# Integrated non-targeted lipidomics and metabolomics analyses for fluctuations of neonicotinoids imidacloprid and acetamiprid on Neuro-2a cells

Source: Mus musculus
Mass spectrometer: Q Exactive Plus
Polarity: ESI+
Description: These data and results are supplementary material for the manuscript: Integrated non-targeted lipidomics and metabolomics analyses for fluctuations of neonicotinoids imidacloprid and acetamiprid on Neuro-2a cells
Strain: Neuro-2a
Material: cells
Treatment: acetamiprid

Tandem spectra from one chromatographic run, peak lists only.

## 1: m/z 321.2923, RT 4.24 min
(282.3156;100);(283.3188;23);(284.3221;9);(321.2919;5)

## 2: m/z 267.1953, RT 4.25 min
(57.0707;15);(69.0706;18);(81.0705;30);(83.0861;21);(95.0860;33);(97.1016;17);(109.1015;28);(119.0858;27);(123.1171;17);(221.1898;28);(225.1848;100);(239.2009;20);(249.1849;50);(267.1982;65)

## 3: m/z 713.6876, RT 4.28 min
(296.2950;100);(297.2983;15);(357.3476;15);(358.3500;2)

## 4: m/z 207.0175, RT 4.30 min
(115.9644;91);(116.0531;3);(129.9800;10);(133.9748;100);(134.9711;3);(138.9801;3);(147.9904;6);(149.0234;4);(150.0268;7);(156.9908;55);(165.9911;6);(171.0064;4);(184.0018;24);(207.0177;9)

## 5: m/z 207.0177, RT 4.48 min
(81.0706;3);(95.0860;4);(115.9644;96);(129.9800;10);(133.9748;100);(138.9802;4);(147.9904;5);(149.0236;4);(150.0269;5);(156.9908;55);(165.9911;6);(171.0064;3);(184.0018;25);(207.0177;9)

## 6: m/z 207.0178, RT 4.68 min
(57.0707;4);(95.0861;3);(113.9640;4);(115.9644;100);(129.9800;8);(131.9745;4);(133.9748;97);(147.9904;4);(149.0234;13);(150.0268;26);(156.9908;42);(165.9911;7);(184.0017;24);(207.0176;7)

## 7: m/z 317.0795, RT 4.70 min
(131.0005;11);(196.9746;30);(214.9851;44);(219.9905;100);(220.9939;8);(238.0011;75);(239.0043;7);(253.0374;25);(261.0172;14);(271.0477;38);(276.0534;49);(277.0564;9);(282.3158;24);(294.0640;28)

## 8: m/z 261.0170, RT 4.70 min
(91.0548;4);(129.0185;8);(130.0219;5);(194.0110;3);(196.9746;55);(197.9775;4);(214.9850;100);(215.9879;7);(219.9904;68);(220.9935;6);(229.0008;3);(238.0010;65);(239.0039;5);(261.0170;14)

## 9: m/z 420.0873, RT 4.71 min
(105.0339;11);(149.0237;10);(235.9773;46);(236.9831;13);(253.9879;61);(254.9898;9);(266.9590;14);(281.9832;7);(292.0399;100);(293.0428;23);(307.9616;9);(310.0505;39);(311.0529;7);(315.0557;14)

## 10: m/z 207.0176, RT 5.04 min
(115.9643;100);(129.9799;7);(133.9747;91);(134.9709;3);(138.9802;3);(142.9750;2);(147.9903;4);(149.0234;3);(150.0267;6);(156.9907;37);(165.9910;6);(184.0017;23);(207.0175;6)

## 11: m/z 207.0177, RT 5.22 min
(115.9644;100);(129.9799;6);(133.9748;85);(134.9727;3);(138.9801;3);(147.9903;3);(149.0234;2);(150.0268;5);(156.9907;35);(165.9910;6);(184.0017;23);(207.0175;6)

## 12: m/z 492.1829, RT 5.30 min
(218.0602;26);(232.0764;33);(233.0830;29);(246.0920;38);(247.0987;27);(316.7964;38);(334.8072;98);(357.8234;41);(379.8046;44);(423.1344;73);(424.8022;52);(428.1400;80);(446.1505;100);(451.1558;56)

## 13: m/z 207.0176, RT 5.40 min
(115.9643;100);(129.9799;5);(133.9747;79);(134.9710;3);(138.9800;2);(147.9903;3);(150.0267;4);(156.9907;29);(165.9910;5);(184.0016;22);(207.0175;5)

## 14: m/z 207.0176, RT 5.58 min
(115.9643;100);(129.9799;5);(133.9747;73);(134.9710;3);(138.9801;3);(142.9749;2);(147.9902;2);(150.0268;3);(156.9907;23);(165.9910;5);(184.0016;21);(207.0175;4)

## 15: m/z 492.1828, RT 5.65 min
(283.8210;13);(316.7968;41);(334.8074;100);(357.8232;56);(361.7945;22);(379.8052;45);(402.8213;28);(406.7919;15);(422.8024;17);(423.1346;22);(424.8030;47);(428.1406;12);(446.1511;14);(447.8188;22)

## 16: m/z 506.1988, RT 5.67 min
(89.0602;4);(123.0243;100);(246.0915;5);(247.0986;5);(260.1073;10);(261.1152;6);(302.1534;5);(411.1024;12);(437.1505;11);(442.1544;14);(443.1601;4);(460.1662;16);(461.1689;4);(465.1714;10)

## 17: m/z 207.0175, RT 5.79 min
(115.9644;100);(129.9799;5);(133.9748;73);(134.9727;3);(138.9801;2);(147.9904;2);(150.0268;2);(156.9908;23);(165.9911;5);(184.0017;22);(207.0176;4)

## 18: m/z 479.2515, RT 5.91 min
(166.9851;33);(177.0060;11);(190.0010;11);(191.0210;13);(208.9955;15);(209.0835;24);(223.0111;16);(233.0318;13);(313.2738;43);(314.1748;14);(331.1774;15);(405.2148;100);(406.2160;25);(446.2412;21)

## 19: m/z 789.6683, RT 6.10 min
(73.0291;2);(86.0970;6);(89.0604;3);(95.0862;2);(184.0736;100);(185.0771;9);(186.0780;2);(360.3240;41);(361.3268;6);(406.3295;33);(407.3328;6)

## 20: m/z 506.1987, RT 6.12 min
(123.0245;100);(218.0601;6);(232.0764;12);(246.0914;13);(260.1076;13);(261.1154;13);(302.1547;8);(325.0406;6);(381.1022;6);(411.1034;9);(437.1517;21);(442.1570;27);(460.1667;27);(465.1723;22)

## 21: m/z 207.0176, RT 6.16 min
(115.9644;100);(129.9800;4);(133.9748;65);(134.9728;3);(138.9802;2);(156.9908;19);(165.9911;5);(184.0018;21);(207.0177;3)

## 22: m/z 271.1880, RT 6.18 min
(57.0707;1);(69.0706;1);(71.0862;1);(81.0706;1);(95.0862;1);(97.1016;1);(100.0762;1);(109.1016;1);(155.9748;1);(158.1541;1);(230.1400;1);(240.2325;1);(254.2477;2);(271.1881;100)

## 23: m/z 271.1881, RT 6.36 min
(57.0707;1);(71.0864;1);(72.0813;1);(81.0705;1);(83.0861;1);(95.0862;1);(97.1016;1);(109.1018;1);(121.1012;1);(158.1543;1);(230.1395;1);(240.2320;1);(254.2482;2);(271.1880;100)

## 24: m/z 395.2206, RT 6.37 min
(173.0109;64);(174.9903;47);(177.0059;83);(187.0265;40);(189.0058;100);(191.0215;52);(195.0684;24);(200.0216;31);(203.0213;46);(209.0834;32);(212.0217;32);(214.0372;28);(331.1780;41);(349.1890;30)

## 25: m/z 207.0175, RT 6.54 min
(115.9645;100);(129.9801;3);(133.9749;50);(156.9909;13);(165.9912;5);(184.0019;18);(207.0177;3)

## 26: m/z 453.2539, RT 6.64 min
(186.9474;10);(226.8938;14);(285.8154;15);(308.8074;10);(318.7922;40);(325.8106;14);(326.8143;8);(336.8028;100);(343.8216;9);(350.8184;8);(354.8132;10);(359.8186;51);(381.8007;14);(426.7985;9)

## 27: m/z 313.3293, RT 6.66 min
(57.0706;3);(74.0972;2);(88.0762;3);(102.0920;2);(256.2637;71);(257.2668;12);(313.3295;100)

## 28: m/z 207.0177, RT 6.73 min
(115.9644;100);(129.9799;2);(133.9748;48);(156.9908;13);(165.9911;5);(184.0018;19);(207.0177;2)

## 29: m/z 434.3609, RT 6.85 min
(57.0707;3);(71.0865;4);(80.9487;3);(81.0706;3);(95.0861;4);(98.1083;3);(251.0470;8);(351.2503;3);(388.2791;7);(388.3177;100);(388.3571;96);(389.3146;15);(389.3647;25);(434.3668;14)

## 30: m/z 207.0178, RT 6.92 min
(115.9645;100);(129.9801;2);(133.9749;43);(138.9803;2);(156.9909;11);(165.9912;5);(184.0019;18);(207.0178;2)

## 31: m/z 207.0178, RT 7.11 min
(115.9645;100);(129.9800;2);(133.9749;41);(156.9909;11);(165.9912;5);(184.0019;16);(207.0177;2)

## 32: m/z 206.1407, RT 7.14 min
(113.9641;21);(115.9644;100);(129.9799;3);(131.9745;15);(133.9748;46);(138.9803;2);(149.0235;7);(154.9904;5);(156.9908;13);(165.9912;5);(184.0018;19);(206.1402;2)

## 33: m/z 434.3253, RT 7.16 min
(80.9486;11);(89.0602;5);(90.9773;7);(173.0213;100);(174.0247;9);(184.0736;5);(251.0471;24);(351.2516;7);(388.2804;7);(388.3184;63);(388.3580;30);(389.3203;15);(389.3614;5);(434.3219;18)

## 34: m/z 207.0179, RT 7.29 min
(115.9644;100);(129.9800;3);(133.9749;44);(138.9802;2);(156.9908;12);(165.9912;5);(184.0018;18);(207.0176;2)

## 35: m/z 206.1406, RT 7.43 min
(113.9641;18);(115.9644;100);(129.9800;3);(131.9745;13);(133.9748;52);(138.9802;2);(149.0235;7);(154.9904;4);(156.9908;16);(165.9911;5);(184.0018;19);(206.1399;3)

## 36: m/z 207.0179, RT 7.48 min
(115.9644;100);(129.9800;2);(133.9748;45);(156.9908;13);(165.9911;4);(184.0018;18);(207.0177;2)

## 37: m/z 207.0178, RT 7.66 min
(115.9645;100);(129.9800;2);(133.9749;45);(138.9803;2);(156.9908;12);(165.9912;5);(184.0018;18)

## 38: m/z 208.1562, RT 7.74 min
(115.9644;100);(117.9598;42);(129.9800;2);(133.9749;47);(135.9702;21);(138.9802;2);(156.9908;13);(158.9862;5);(165.9912;4);(184.0018;15);(185.9972;7);(208.1558;2)

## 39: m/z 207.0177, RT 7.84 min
(115.9643;100);(129.9798;3);(133.9747;46);(138.9801;2);(156.9907;12);(165.9910;4);(184.0016;17)

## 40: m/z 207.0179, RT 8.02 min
(113.9641;3);(115.9643;100);(129.9799;3);(133.9747;48);(138.9800;2);(156.9907;13);(165.9910;5);(184.0016;18);(207.0175;2)

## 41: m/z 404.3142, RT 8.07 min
(80.9484;9);(90.9773;11);(184.8882;9);(285.8155;23);(309.8159;15);(318.7918;35);(328.0139;33);(332.8322;9);(336.8025;100);(354.8124;13);(358.3081;78);(359.3109;17);(359.8181;59);(404.3200;13)

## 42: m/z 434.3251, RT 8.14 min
(71.0865;7);(80.9485;28);(82.9456;8);(89.0604;4);(90.9772;33);(158.9644;7);(161.0188;7);(351.2522;9);(388.2800;12);(388.3187;100);(388.3576;54);(389.3204;22);(389.3615;9);(434.3215;32)

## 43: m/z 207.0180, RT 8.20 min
(112.0874;2);(115.9644;100);(129.9800;4);(133.9749;56);(138.9802;2);(148.0870;3);(150.1025;3);(156.9908;17);(164.1181;2);(165.1135;4);(165.9911;5);(184.0018;19);(189.1137;2);(207.0176;3)

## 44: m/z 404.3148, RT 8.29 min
(90.9773;17);(285.8161;27);(309.8164;14);(318.7921;34);(328.0145;39);(332.8294;9);(336.8029;100);(337.8052;9);(350.8178;10);(354.8138;16);(358.3085;92);(359.3109;19);(359.8187;65);(404.3194;15)

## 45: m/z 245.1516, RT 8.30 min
(107.9673;33);(109.0764;31);(110.0717;32);(122.0717;27);(136.0870;36);(161.0822;29);(162.1023;40);(163.0976;42);(187.0980;36);(202.1091;38);(203.1295;43);(204.1247;40);(228.1250;33);(245.1514;100)

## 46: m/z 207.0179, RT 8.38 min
(115.9644;100);(129.9799;3);(133.9748;58);(138.9801;2);(148.0869;2);(156.9908;17);(165.1136;3);(165.9911;5);(184.0018;19);(207.0176;3)

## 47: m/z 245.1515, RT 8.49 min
(107.9673;79);(109.0764;65);(110.0717;87);(112.0875;60);(122.0716;67);(136.0871;89);(161.0822;68);(162.1025;83);(163.0977;98);(187.0979;81);(202.1091;100);(203.1295;98);(204.1250;73);(228.1251;74)

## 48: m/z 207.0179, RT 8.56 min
(115.9644;100);(124.0871;2);(129.9799;4);(133.9748;63);(138.9802;2);(148.0869;2);(150.1026;2);(156.9908;19);(165.1136;4);(165.9912;5);(184.0018;19);(189.1137;3);(207.0177;3)

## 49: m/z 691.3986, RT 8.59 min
(80.9485;6);(90.9775;16);(98.1057;19);(98.9854;3);(123.1359;3);(138.1797;3);(149.1261;3);(158.9642;3);(184.0739;15);(226.9523;3);(385.1834;3);(574.7646;3);(649.3806;3);(691.3958;100)

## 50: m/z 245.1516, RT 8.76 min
(107.9672;50);(109.0765;27);(110.0718;36);(122.0717;27);(136.0872;40);(161.0822;29);(162.1024;37);(163.0978;44);(187.0983;35);(202.1090;39);(203.1295;41);(204.1247;39);(228.1251;35);(245.1554;100)

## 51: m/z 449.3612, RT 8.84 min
(90.9773;29);(158.9645;13);(308.8078;19);(326.8183;15);(336.8026;24);(337.2356;14);(349.8339;12);(356.2925;33);(358.3082;83);(359.8183;13);(360.3240;27);(402.2995;22);(404.3146;56);(449.3610;100)

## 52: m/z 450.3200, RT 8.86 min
(90.9772;21);(308.8082;21);(326.8186;16);(334.8079;13);(336.8030;26);(337.2360;12);(349.8352;11);(358.3082;100);(359.3115;21);(359.8185;14);(360.3241;28);(404.3148;62);(405.3161;12);(450.3171;39)

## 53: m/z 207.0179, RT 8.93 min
(112.0873;3);(115.9644;100);(124.0872;4);(129.9800;4);(133.9748;67);(148.0869;4);(150.1026;4);(156.9908;22);(164.1180;3);(165.1134;6);(165.9911;5);(184.0018;20);(189.1137;5);(207.0178;4)

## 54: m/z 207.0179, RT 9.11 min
(112.0874;3);(115.9644;100);(124.0871;3);(129.9800;4);(133.9748;64);(148.0869;3);(150.1025;3);(156.9908;22);(164.1181;3);(165.1136;5);(165.9911;5);(184.0018;20);(189.1136;4);(207.0175;4)

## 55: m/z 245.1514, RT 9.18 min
(107.9672;35);(109.0764;28);(110.0718;32);(112.0874;25);(136.0870;39);(161.0820;29);(162.1023;36);(163.0977;42);(187.0981;29);(202.1091;38);(203.1293;41);(204.1244;37);(228.1249;32);(245.1548;100)

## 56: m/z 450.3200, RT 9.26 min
(80.9486;10);(90.9772;27);(308.8072;13);(318.7939;9);(326.8177;14);(334.8079;11);(336.8029;23);(357.2955;10);(358.3081;100);(359.3114;20);(360.3239;34);(404.3137;68);(405.3179;12);(450.3212;48)

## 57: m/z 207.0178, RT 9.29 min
(112.0874;3);(115.9644;100);(124.0873;3);(129.9800;5);(133.9749;72);(138.9801;3);(148.0869;4);(150.1027;3);(156.9909;24);(165.1135;5);(165.9912;6);(184.0018;21);(189.1137;4);(207.0177;4)

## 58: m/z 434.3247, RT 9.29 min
(80.9486;38);(82.9455;17);(89.0603;7);(90.9773;80);(98.9847;6);(158.9645;18);(161.0187;20);(351.2501;10);(388.2800;8);(388.3180;100);(388.3575;56);(389.3185;22);(389.3611;10);(434.3211;25)

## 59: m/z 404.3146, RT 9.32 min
(80.9486;11);(90.9773;26);(132.9877;10);(285.8157;15);(309.8167;11);(318.7931;17);(328.0144;42);(336.8028;66);(354.8156;9);(358.3083;100);(359.3116;18);(359.8180;37);(360.3233;11);(404.3174;20)

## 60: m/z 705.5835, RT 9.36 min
(86.0972;6);(90.9773;3);(184.0737;100);(185.0772;6);(215.0472;2);(219.1745;4);(257.0941;5);(705.5829;28)

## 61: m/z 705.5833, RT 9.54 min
(86.0969;6);(90.9771;6);(158.9641;3);(177.1275;3);(184.0735;100);(185.0771;5);(215.0467;4);(219.1746;7);(226.9512;4);(257.0944;6);(439.2047;3);(495.2666;10);(551.3265;3);(705.5842;48)

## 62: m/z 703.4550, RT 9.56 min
(90.9771;2);(91.0579;1);(98.1095;1);(158.9639;2);(177.1281;1);(184.0735;14);(215.0470;1);(219.1745;2);(226.9514;5);(257.0940;2);(263.1284;1);(419.1819;1);(569.3813;1);(703.4545;100)

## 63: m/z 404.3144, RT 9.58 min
(80.9485;12);(90.9772;24);(132.9870;9);(285.8156;14);(309.8152;9);(318.7918;19);(328.0141;47);(336.8029;59);(354.8139;9);(358.3081;100);(359.3114;19);(359.8179;32);(360.3245;9);(404.3167;24)

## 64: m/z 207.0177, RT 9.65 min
(112.0874;4);(115.9644;100);(123.0920;3);(124.0872;3);(129.9799;5);(133.9748;71);(148.0869;5);(150.1026;3);(156.9908;24);(165.1135;6);(165.9911;5);(184.0018;21);(189.1137;4);(207.0177;4)

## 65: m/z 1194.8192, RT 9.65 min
(163.1117;8);(205.1225;7);(219.1745;64);(415.1755;14);(563.2281;100);(564.2314;20);(619.2905;48);(620.2946;12);(675.3531;41);(676.3562;14);(711.2807;8);(731.4159;42);(732.4199;13);(787.4783;12)

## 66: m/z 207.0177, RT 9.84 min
(97.0765;3);(112.0873;4);(115.9644;100);(124.0873;4);(129.9800;4);(133.9749;70);(148.0870;5);(150.1026;4);(156.9908;26);(165.1135;7);(165.9911;5);(184.0018;20);(189.1136;5);(207.0177;4)

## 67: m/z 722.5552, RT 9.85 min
(59.0611;1);(73.0294;1);(80.9488;1);(90.9772;3);(98.1066;1);(158.9641;1);(184.0740;4);(203.0530;1);(226.9519;2);(397.2750;14);(398.2789;4);(542.4915;1);(560.5079;1);(722.5549;100)

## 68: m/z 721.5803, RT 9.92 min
(80.9486;5);(86.0972;3);(90.9773;16);(96.9225;8);(98.1067;6);(132.9871;5);(158.9645;8);(184.0738;64);(185.0777;8);(226.9519;8);(347.2935;5);(397.2755;100);(398.2789;13);(721.5894;6)

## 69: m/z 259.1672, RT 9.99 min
(109.0764;45);(110.0717;51);(112.0874;47);(124.0873;40);(136.0871;58);(148.0869;40);(149.0821;42);(150.1025;42);(151.0980;55);(175.0979;67);(177.1137;46);(216.1252;64);(217.1204;47);(259.1668;100)

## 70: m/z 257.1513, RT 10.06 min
(110.0718;48);(120.9876;36);(122.0718;38);(134.0714;40);(136.0870;42);(148.0869;49);(149.0823;42);(173.0824;41);(175.0979;63);(214.1094;63);(215.1046;49);(215.1293;38);(216.1270;51);(257.1520;100)

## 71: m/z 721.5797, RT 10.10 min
(80.9486;3);(90.9772;10);(132.9876;3);(158.9639;5);(184.0736;30);(226.9514;6);(347.2921;4);(397.2751;100);(398.2788;14);(721.5805;3)

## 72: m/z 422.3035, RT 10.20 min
(80.9485;54);(82.9455;12);(90.9772;100);(149.0191;7);(158.9644;65);(161.0185;7);(216.9227;10);(226.9515;7);(294.0706;6);(360.2874;11);(362.3031;7);(375.3076;25);(376.3193;10);(422.3051;7)

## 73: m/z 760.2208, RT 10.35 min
(86.0970;5);(91.0579;9);(114.0737;4);(167.0556;11);(184.0735;100);(185.0771;14);(225.0431;4);(239.0951;7);(299.0618;14);(300.0623;7);(301.0598;4);(359.0285;6);(360.0291;5);(361.0262;3)

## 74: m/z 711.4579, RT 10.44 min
(80.9486;4);(90.9773;13);(98.1047;4);(158.9643;8);(226.9523;6);(234.8932;3);(291.2325;5);(319.2257;3);(347.2195;100);(348.2236;15);(360.3263;3);(365.2691;3);(403.2461;28);(404.2493;4)

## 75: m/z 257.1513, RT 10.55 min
(110.0717;45);(120.9876;33);(122.0716;36);(134.0715;35);(136.0870;35);(148.0869;40);(149.0823;43);(175.0979;64);(176.0929;34);(214.1091;58);(215.1047;45);(215.1294;41);(216.1272;53);(257.1519;100)

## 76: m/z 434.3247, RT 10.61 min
(71.9830;9);(80.9486;45);(82.9457;16);(90.9773;94);(110.0721;8);(158.9645;20);(161.0186;19);(162.9981;13);(388.2797;12);(388.3189;100);(388.3581;56);(389.3197;21);(389.3618;10);(434.3253;35)

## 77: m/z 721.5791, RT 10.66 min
(59.0614;3);(90.9772;7);(106.9512;2);(132.9874;3);(146.9817;5);(158.9643;5);(184.0737;25);(226.9519;5);(347.2915;4);(397.2752;100);(398.2787;16);(721.5715;5)

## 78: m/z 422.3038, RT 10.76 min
(80.9486;54);(82.9456;20);(90.9773;100);(98.1074;34);(149.0189;7);(158.9641;54);(161.0191;5);(216.9225;8);(226.9511;6);(343.8239;6);(360.2859;6);(362.3034;7);(375.3055;21);(422.3015;6)

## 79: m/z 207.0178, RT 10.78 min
(112.0874;3);(115.9644;100);(124.0872;3);(129.9800;5);(133.9749;77);(147.9904;3);(148.0869;4);(150.1026;3);(156.9908;27);(165.1135;6);(165.9911;6);(184.0018;21);(189.1138;4);(207.0177;5)

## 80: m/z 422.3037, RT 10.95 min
(69.0551;22);(69.0591;9);(80.9486;52);(82.9458;20);(90.9774;100);(98.1072;9);(149.0194;9);(158.9638;53);(216.9220;9);(226.9523;7);(282.8819;6);(360.2892;7);(375.3063;22);(376.3183;11)

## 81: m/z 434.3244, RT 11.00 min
(80.9486;49);(82.9456;23);(90.9772;100);(132.9876;9);(158.9643;22);(161.0188;20);(162.9978;10);(184.8894;9);(388.2795;24);(388.3184;94);(388.3577;52);(389.3176;20);(389.3603;15);(434.3261;32)

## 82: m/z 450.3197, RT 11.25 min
(80.9485;11);(90.9772;26);(308.8078;16);(326.8181;12);(334.8076;22);(336.8023;19);(357.8232;14);(358.3081;100);(359.3109;14);(359.8201;11);(360.3239;25);(404.3143;60);(405.3181;15);(450.3224;44)

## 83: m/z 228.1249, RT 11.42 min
(90.9772;100);(146.0712;4);(147.0666;4);(158.9641;3);(160.0868;3);(161.0821;4);(186.0771;3);(187.0983;9);(188.0926;7);(189.1004;3);(200.0932;4);(201.1134;3);(202.1089;5);(228.1249;17)

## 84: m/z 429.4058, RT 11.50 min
(80.9487;7);(81.0708;5);(90.9773;97);(91.0582;7);(95.0860;5);(97.1018;6);(158.9644;100);(167.0562;6);(189.0163;6);(226.9518;29);(317.1351;6);(321.3149;6);(338.3417;12);(359.0292;8)

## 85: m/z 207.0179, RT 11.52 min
(112.0874;4);(115.9645;100);(124.0873;4);(129.9801;5);(133.9749;76);(148.0870;6);(150.1027;4);(156.9909;28);(164.1183;3);(165.1136;7);(165.9913;6);(184.0019;20);(189.1138;6);(207.0179;5)

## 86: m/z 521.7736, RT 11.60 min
(90.9774;6);(158.9644;2);(252.2690;12);(253.2722;3);(264.2690;100);(265.2725;27);(282.2795;12);(283.2827;4);(385.1798;3)

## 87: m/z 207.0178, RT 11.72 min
(112.0874;4);(115.9644;100);(124.0872;5);(129.9799;5);(133.9748;71);(148.0869;5);(150.1025;4);(156.9907;24);(164.1182;4);(165.1134;7);(165.9911;5);(184.0017;19);(189.1136;5);(207.0176;4)

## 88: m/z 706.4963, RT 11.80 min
(55.0301;5);(86.0972;3);(90.9773;3);(184.0737;56);(185.0770;3);(439.2040;17);(440.2065;3);(495.2667;100);(496.2704;22);(551.3295;41);(552.3330;12);(607.3923;7);(608.3984;2)

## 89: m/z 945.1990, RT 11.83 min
(86.0971;29);(90.9774;9);(146.9820;100);(188.0085;7);(216.9232;5);(226.9514;13);(467.2543;7);(603.5358;17);(604.5399;8);(625.5167;36);(626.5178;12);(627.5313;3);(685.4338;12);(686.4376;8)

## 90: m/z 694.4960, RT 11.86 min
(55.0301;5);(90.9774;3);(184.0737;9);(185.0764;2);(439.2039;17);(440.2076;3);(495.2666;100);(496.2697;23);(551.3293;46);(552.3330;14);(607.3920;8);(608.3956;3)

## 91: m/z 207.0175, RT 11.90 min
(112.0873;5);(115.9644;100);(124.0871;4);(129.9800;5);(133.9748;76);(148.0869;5);(150.1026;4);(156.9908;30);(164.1184;4);(165.1134;7);(165.9911;6);(184.0018;20);(189.1135;5);(207.0176;5)
